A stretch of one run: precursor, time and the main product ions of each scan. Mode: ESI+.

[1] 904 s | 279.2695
strong (>30%): 149.1336 219.1254
medium (5-30%): 201.1393 205.1429 223.1767

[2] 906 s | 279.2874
strong (>30%): 149.1144 219.1393
medium (5-30%): 201.1317 205.1613 223.1834
weak (<5%): 129.1170 247.1484

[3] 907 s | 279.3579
strong (>30%): 149.1021 219.1244
medium (5-30%): 201.1336 205.1751
weak (<5%): 167.0544 215.1169

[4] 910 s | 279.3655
strong (>30%): 149.0993 201.1395 219.1456
medium (5-30%): 205.1437 251.0500
weak (<5%): 223.1286 261.1899

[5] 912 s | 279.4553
strong (>30%): 149.1515 205.1095 219.1001
medium (5-30%): 201.0934
weak (<5%): 220.1857

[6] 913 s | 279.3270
strong (>30%): 149.1190 219.1248
medium (5-30%): 201.1467 205.1458

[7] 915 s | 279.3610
strong (>30%): 149.1386 205.1414 219.1317
medium (5-30%): 167.1014 183.1795 201.1990 223.1869

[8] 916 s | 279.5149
strong (>30%): 149.1628 219.1388
medium (5-30%): 201.1367 205.0969 223.1848
weak (<5%): 261.2730

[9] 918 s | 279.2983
strong (>30%): 149.1218 219.1391
medium (5-30%): 201.1791 205.1719
weak (<5%): 223.1318

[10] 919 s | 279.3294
strong (>30%): 149.1212 219.1058
medium (5-30%): 201.1601 205.0865 261.1483

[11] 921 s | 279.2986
strong (>30%): 149.0886 219.1702
medium (5-30%): 201.1543 205.1055 261.2108

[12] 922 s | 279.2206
strong (>30%): 149.1123 219.1226
medium (5-30%): 201.1056 205.0275
weak (<5%): 205.1718

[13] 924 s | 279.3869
strong (>30%): 149.1116 219.1319
medium (5-30%): 201.0828 205.0036 205.1795
weak (<5%): 204.0887 237.1653

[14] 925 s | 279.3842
strong (>30%): 149.1329 205.1587 219.1031
medium (5-30%): 201.1176
weak (<5%): 189.2108 210.9920 220.1485 223.1795 243.2109 261.2099

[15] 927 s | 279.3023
strong (>30%): 149.0962 205.1344 219.1146
medium (5-30%): 201.1088
weak (<5%): 167.0615 261.1539

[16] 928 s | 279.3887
strong (>30%): 149.1269 219.0924
medium (5-30%): 201.0913 204.9962 205.1576
weak (<5%): 261.0235

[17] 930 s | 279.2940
strong (>30%): 149.1287 205.1286 219.1800
medium (5-30%): 201.1186 243.1500
weak (<5%): 233.1484 261.1483

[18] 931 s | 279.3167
strong (>30%): 149.1205 201.1349 205.1312 219.1227
medium (5-30%): 191.1170 223.1685
weak (<5%): 167.1483 183.1170 204.2132 204.7773 221.0547

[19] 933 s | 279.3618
strong (>30%): 149.1398 219.1108
medium (5-30%): 191.1519 201.0743 205.1241 220.1159

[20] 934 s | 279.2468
strong (>30%): 149.1486 205.1704 219.1413
medium (5-30%): 197.1167 201.0390 223.1479 242.2105
weak (<5%): 241.7581

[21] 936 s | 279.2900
strong (>30%): 149.0884 219.1347
medium (5-30%): 201.1576 205.0967
weak (<5%): 235.2424

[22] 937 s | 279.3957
strong (>30%): 149.1319 219.1134
medium (5-30%): 201.1241 204.9721 205.2021
weak (<5%): 274.8673

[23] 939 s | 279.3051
strong (>30%): 149.1435 205.1095 219.1129
medium (5-30%): 201.1284 223.2100
weak (<5%): 261.1629

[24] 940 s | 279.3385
strong (>30%): 149.1248 219.1102
medium (5-30%): 201.1104 205.1208
weak (<5%): 233.0856 261.1484

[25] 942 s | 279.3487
strong (>30%): 149.1481 219.1361
medium (5-30%): 201.0758 204.9854 205.2285
weak (<5%): 139.0856 167.1828

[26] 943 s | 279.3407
strong (>30%): 149.0961 201.1301 205.0417 219.1365
medium (5-30%): 243.2111 262.1797
weak (<5%): 187.1795 237.9518 261.0858

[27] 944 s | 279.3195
strong (>30%): 149.1210 219.1249
medium (5-30%): 201.1597 205.1132

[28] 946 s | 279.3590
strong (>30%): 149.1129 205.1034 219.1274
medium (5-30%): 201.1991 237.0533

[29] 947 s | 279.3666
strong (>30%): 149.0987 219.1195
medium (5-30%): 201.1191 205.1822 220.2015
weak (<5%): 256.0544 258.7105

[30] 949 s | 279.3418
strong (>30%): 149.0910 219.1330
medium (5-30%): 201.1311 205.1073

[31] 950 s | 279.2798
strong (>30%): 149.1443 219.1515
medium (5-30%): 201.0780 205.1710 223.1460

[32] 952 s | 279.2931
strong (>30%): 149.1360 205.1235 219.1358
medium (5-30%): 201.1178
weak (<5%): 141.1168

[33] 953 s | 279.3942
strong (>30%): 149.0980 205.1245 219.1419
medium (5-30%): 201.0976 237.9937
weak (<5%): 223.0867

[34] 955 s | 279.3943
strong (>30%): 149.1238 205.0799 219.1102
medium (5-30%): 201.1136 205.2428 255.8668
weak (<5%): 167.1170

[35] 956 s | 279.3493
strong (>30%): 149.1294 219.1563
medium (5-30%): 201.1669 204.7882 205.1734
weak (<5%): 225.2733

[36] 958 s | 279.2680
strong (>30%): 149.1193 219.1141
medium (5-30%): 189.9400 201.0542 205.1257
weak (<5%): 187.1796 235.0860

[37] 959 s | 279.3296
strong (>30%): 149.1120 219.1241
medium (5-30%): 191.1483 201.0967 205.1211 215.1483 237.9607
weak (<5%): 167.1481

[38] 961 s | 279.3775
strong (>30%): 149.1319 219.1308
medium (5-30%): 191.1774 201.0361 205.1498
weak (<5%): 223.0959

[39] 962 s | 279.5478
strong (>30%): 149.1450 219.1314
medium (5-30%): 167.1423 201.1624 205.2055
weak (<5%): 159.0859 223.1699

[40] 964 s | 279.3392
strong (>30%): 149.1085 219.1105
medium (5-30%): 201.1049 205.1304

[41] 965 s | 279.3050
strong (>30%): 149.0744 219.1422
medium (5-30%): 201.1269 205.0604

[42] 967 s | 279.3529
strong (>30%): 149.1060 219.1191
medium (5-30%): 201.1153 205.1563

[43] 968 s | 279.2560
strong (>30%): 149.1192 205.1037 219.1050
medium (5-30%): 201.1687 223.1544
weak (<5%): 249.0859

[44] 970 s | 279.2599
strong (>30%): 149.1072 219.1020
medium (5-30%): 201.1577 205.0765 223.2419 236.8983

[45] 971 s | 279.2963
strong (>30%): 149.1461 219.1366
medium (5-30%): 201.1432 204.8553 205.1530 243.1185
weak (<5%): 263.1794

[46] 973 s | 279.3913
strong (>30%): 149.1148 219.1469
medium (5-30%): 201.1099 204.7977 205.1928
weak (<5%): 223.1169

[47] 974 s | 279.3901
strong (>30%): 149.1350 205.1586 219.1421
medium (5-30%): 201.0833
weak (<5%): 191.1375 261.2416

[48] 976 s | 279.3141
strong (>30%): 149.1056 219.1339
medium (5-30%): 191.1095 201.1229 205.1876
weak (<5%): 237.2424 274.8984

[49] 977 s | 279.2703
strong (>30%): 149.0956 219.1338
medium (5-30%): 201.0875 205.1324 223.1258

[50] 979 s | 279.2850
strong (>30%): 149.1081 219.1207
medium (5-30%): 201.0924 205.1217

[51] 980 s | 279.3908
strong (>30%): 149.1149 219.1417
medium (5-30%): 201.1197 205.2019
weak (<5%): 204.9291 222.9111 239.0643

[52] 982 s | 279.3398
strong (>30%): 149.0916 219.1270
medium (5-30%): 201.1592 205.0866 220.2109 233.2337 261.1794

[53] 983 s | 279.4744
strong (>30%): 149.1070 219.1466
medium (5-30%): 191.1470 201.1731 205.1251
weak (<5%): 205.9950 214.9606

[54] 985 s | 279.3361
strong (>30%): 149.1267 219.1344
medium (5-30%): 201.1391 205.1081
weak (<5%): 191.1911

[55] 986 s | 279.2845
strong (>30%): 149.1227 205.1484 219.1217
medium (5-30%): 173.0233 201.1583 237.0467
weak (<5%): 223.2602 238.1832

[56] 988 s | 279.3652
strong (>30%): 149.1328 219.1127
medium (5-30%): 201.1118 205.1232
weak (<5%): 173.0073 207.2105

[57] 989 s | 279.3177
strong (>30%): 149.1358 219.1318
medium (5-30%): 201.1062 205.1148
weak (<5%): 247.2734 255.8600

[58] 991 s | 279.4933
strong (>30%): 149.1160 219.1114
medium (5-30%): 150.1096 201.1789 205.1448 237.9967
weak (<5%): 261.8075

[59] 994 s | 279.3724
strong (>30%): 149.1321 219.1446
medium (5-30%): 201.1494 205.0702

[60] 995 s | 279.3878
strong (>30%): 149.1428 205.1008 219.1173
medium (5-30%): 173.1575 201.1370 261.2855

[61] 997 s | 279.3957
strong (>30%): 149.1469 205.1011 219.1560
medium (5-30%): 173.1482 201.0685 237.1483 237.9606 268.8982

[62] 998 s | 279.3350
strong (>30%): 149.1406 219.1305
medium (5-30%): 201.1211 205.1240
weak (<5%): 167.1254 217.2419 223.1796

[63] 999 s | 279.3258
strong (>30%): 149.1054 219.1154
medium (5-30%): 201.0803 205.0710 233.1793

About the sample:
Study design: Plant-insect interaction between Tithonia diversifolia and the butterfly Chlosyne lacinia was profiled by untargeted LC-MS/MS. Extracts of plant leaves and of insect feces, larvae, pupae, butterflies and eggs were compared to follow how plant metabolites are processed.
Run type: blank
Method: positive mode, ion trap
Dataset: C.lacinia e T. diversifolia
Accession: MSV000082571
